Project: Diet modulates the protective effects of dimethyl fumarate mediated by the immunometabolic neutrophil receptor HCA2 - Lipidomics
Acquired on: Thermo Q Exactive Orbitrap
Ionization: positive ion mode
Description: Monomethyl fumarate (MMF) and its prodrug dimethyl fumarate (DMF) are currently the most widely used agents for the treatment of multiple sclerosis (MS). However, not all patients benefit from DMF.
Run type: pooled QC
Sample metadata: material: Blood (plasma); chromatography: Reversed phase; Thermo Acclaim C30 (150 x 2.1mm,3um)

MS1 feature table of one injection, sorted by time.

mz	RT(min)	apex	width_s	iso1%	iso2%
840.497	1.18	7.1e6	6	-	-
752.444	1.20	1.3e7	12	-	-
512.981	1.20	1.2e7	9	-	-
795.968	1.20	1.2e7	13	107	-
773.955	1.20	1.0e7	11	85	-
573.334	1.20	8.5e6	7	-	-
892.533	1.20	8.3e6	13	-	-
1150.671	1.20	7.6e6	12	-	-
895.510	1.20	5.1e6	14	-	-
721.414	1.20	3.0e6	23	-	-
785.447	1.24	1.3e7	14	-	-
814.945	1.24	1.1e7	13	82	-
726.894	1.24	1.1e7	13	114	-
806.958	1.24	1.1e7	9	76	-
828.971	1.24	1.0e7	12	102	-
704.881	1.24	1.0e7	16	68	-
652.868	1.24	9.3e6	10	84	-
836.958	1.24	8.4e6	13	64	-
850.985	1.24	7.9e6	9	72	-
732.406	1.24	6.0e6	9	-	-
514.633	1.24	5.2e6	8	-	-
763.936	1.24	5.0e6	8	-	-
872.997	1.24	5.0e6	13	-	-
754.419	1.24	4.2e6	12	-	-
562.339	1.24	3.8e6	16	-	-
616.829	1.24	3.2e6	13	-	-
608.009	1.24	2.9e6	13	-	-
1068.574	1.24	2.8e6	16	-	-
971.513	1.27	1.1e7	10	127	-
674.881	1.27	9.9e6	16	-	-
660.855	1.27	8.1e6	10	73	-
1111.597	1.27	7.8e6	13	-	-
957.486	1.27	7.5e6	11	129	-
859.472	1.27	7.5e6	8	-	-
649.307	1.27	6.5e6	8	-	-
873.459	1.27	5.2e6	13	-	-
986.040	1.27	4.7e6	9	-	-
584.854	1.27	4.7e6	17	-	-
1655.879	1.27	4.6e6	11	-	-
549.309	1.27	4.3e6	13	-	-
497.232	1.27	3.0e6	13	-	-
935.471	1.29	1.3e7	11	87	-
1287.702	1.29	1.3e7	13	83	-
1243.676	1.29	1.3e7	13	59	-
1199.650	1.29	1.2e7	13	56	-
1463.806	1.29	1.2e7	13	57	-
1259.649	1.29	1.2e7	8	74	-
619.306	1.29	1.2e7	8	58	-
1435.752	1.29	1.2e7	13	103	-
1155.624	1.29	1.1e7	13	65	-
1479.780	1.29	1.0e7	8	74	61
1215.622	1.29	1.0e7	8	69	-
1507.831	1.29	9.2e6	13	65	-
1171.598	1.29	9.2e6	8	48	56
963.526	1.29	9.2e6	10	109	-
1523.802	1.29	8.4e6	8	78	-
671.821	1.29	7.8e6	8	-	-
1127.572	1.29	7.7e6	11	-	-
979.498	1.29	7.6e6	11	-	-
1567.828	1.29	7.5e6	13	-	-
1611.853	1.29	6.5e6	10	55	-
994.028	1.29	5.6e6	14	-	-
613.335	1.29	5.1e6	15	-	-
917.485	1.29	4.5e6	13	-	-
757.355	1.29	4.4e6	11	-	-
305.154	1.29	3.8e6	9	-	-
889.432	1.29	3.8e6	11	-	-
1007.552	1.29	3.6e6	8	-	-
917.022	1.29	3.5e6	14	-	-
697.357	1.29	3.3e6	10	-	-
1083.546	1.29	3.0e6	11	-	-
1419.780	1.33	1.0e7	13	102	-
589.307	1.33	9.9e6	11	-	-
837.460	1.33	7.7e6	13	-	-
1551.854	1.33	7.0e6	13	94	-
881.487	1.33	6.8e6	13	-	-
895.010	1.33	5.8e6	20	-	-
638.842	1.33	5.3e6	11	-	-
1067.570	1.33	5.1e6	13	-	-
873.498	1.33	4.1e6	18	-	-
904.000	1.33	3.4e6	14	-	-
593.335	1.33	3.2e6	14	-	-
1596.882	1.33	3.2e6	13	-	-
672.905	1.38	1.3e7	14	-	-
751.941	1.38	8.2e6	21	-	-
708.418	1.38	3.1e6	8	-	-
645.394	1.38	2.4e6	8	-	-
542.667	1.42	7.2e6	11	-	-
337.059	1.42	3.8e6	9	-	-
1194.696	1.42	2.6e6	9	-	-
315.077	1.47	5.1e6	13	-	-
331.042	1.47	3.6e6	11	-	-
462.264	1.47	2.7e6	9	-	-
498.285	1.47	2.5e6	9	-	-
513.159	1.47	1.8e6	9	-	-
543.002	1.47	1.7e6	11	-	-
427.263	1.52	8.8e6	14	23	-
471.185	1.52	3.7e6	11	-	-
293.096	1.52	3.1e6	13	-	-
820.520	1.52	1.5e6	11	-	-
302.017	1.52	1.2e6	24	-	-
886.559	1.52	1.2e6	11	76	-
387.271	1.52	1.0e6	10	-	-
369.260	1.52	9.8e5	11	-	-
909.075	1.52	7.9e5	10	-	-
504.168	1.57	1.1e7	10	26	33
490.193	1.57	3.0e6	11	22	58
443.237	1.57	2.8e6	14	-	-
495.149	1.57	1.6e6	10	-	-
250.176	1.57	1.5e6	10	-	-
467.269	1.57	1.1e6	11	-	-
865.048	1.57	9.9e5	10	-	-
497.146	1.57	8.7e5	11	-	-
779.332	1.57	8.2e5	11	-	-
279.091	1.57	7.0e5	8	-	-
513.119	1.57	4.4e5	8	-	-
626.736	1.57	3.3e5	15	-	-
494.187	1.57	2.3e5	8	-	-
512.331	1.59	2.4e6	10	27	-
501.286	1.59	2.0e6	10	29	-
464.280	1.59	1.1e6	10	-	-
321.240	1.59	1.0e6	10	-	-
405.128	1.59	6.6e5	13	-	-
335.146	1.59	6.4e5	10	-	-
295.225	1.59	6.2e5	19	-	-
302.148	1.59	5.8e5	8	-	-
536.331	1.59	5.5e5	23	35	-
456.328	1.59	4.7e5	8	-	-
641.077	1.59	4.6e5	8	-	-
871.334	1.59	4.5e5	10	-	-
611.725	1.59	4.0e5	13	-	-
909.575	1.59	3.6e5	8	-	-
885.551	1.59	2.4e5	10	-	-
667.096	1.59	2.3e5	17	-	-
353.227	1.63	2.3e6	15	19	-
439.275	1.63	1.9e6	13	-	-
289.105	1.63	1.3e6	10	-	-
389.154	1.63	1.2e6	10	-	-
369.201	1.63	8.5e5	15	-	-
534.313	1.63	5.1e5	10	30	-
482.290	1.63	4.3e5	10	37	-
865.551	1.63	4.3e5	12	-	-
607.119	1.63	3.9e5	9	-	-
799.513	1.63	3.8e5	15	-	-
310.233	1.63	3.8e5	8	-	-
689.081	1.63	3.8e5	12	-	-
410.287	1.63	3.4e5	12	-	-
919.570	1.63	3.4e5	11	-	-
518.320	1.63	3.2e5	10	-	-
844.041	1.63	2.2e5	11	-	-
582.196	1.65	2.8e6	12	29	93
586.190	1.65	9.1e5	12	-	-
603.125	1.65	8.5e5	12	-	-
605.122	1.65	8.2e5	12	-	-
538.347	1.65	7.6e5	12	-	-
587.151	1.65	5.8e5	10	-	-
301.096	1.65	5.4e5	11	-	-
589.148	1.65	4.9e5	10	-	-
471.264	1.65	4.7e5	9	-	-
771.481	1.65	3.8e5	15	-	-
264.194	1.65	3.7e5	7	-	-
618.172	1.65	3.6e5	9	-	-
552.325	1.65	3.4e5	13	-	-
620.169	1.65	3.3e5	11	-	-
435.211	1.65	2.9e5	10	-	-
741.994	1.65	2.9e5	21	-	-
411.269	1.65	2.7e5	17	-	-
704.041	1.65	2.6e5	33	-	-
761.323	1.69	6.5e5	12	32	32
560.330	1.69	5.5e5	36	-	-
316.163	1.69	5.4e5	11	-	-
368.277	1.69	3.7e5	10	-	-
769.444	1.69	3.3e5	19	-	-
415.208	1.69	3.1e5	11	-	-
303.120	1.69	3.1e5	11	-	-
453.164	1.69	3.1e5	10	-	-
351.250	1.69	2.6e5	17	-	-
944.094	1.69	2.5e5	13	-	-
625.125	1.69	2.4e5	12	-	-
739.340	1.69	2.2e5	9	-	-
344.277	1.74	2.7e6	10	24	-
425.227	1.74	2.0e6	12	27	-
753.471	1.74	8.4e5	23	61	-
734.384	1.74	3.8e5	10	49	-
343.293	1.74	3.0e5	9	-	-
720.009	1.74	2.7e5	28	-	-
833.528	1.74	2.6e5	32	-	-
409.253	1.77	2.6e6	12	23	-
379.128	1.77	1.5e6	11	29	-
358.199	1.77	1.2e6	9	-	-
650.083	1.77	2.6e5	17	-	-
462.256	1.79	3.8e6	13	22	4
478.230	1.79	1.9e6	13	21	-
676.195	1.79	1.5e6	13	28	50
697.124	1.79	2.9e5	8	-	-
856.044	1.79	2.7e5	15	-	-
679.771	1.79	2.4e5	30	-	-
445.231	1.79	2.3e5	21	-	-
674.198	1.81	9.7e5	13	32	-
422.263	1.81	7.6e5	10	-	-
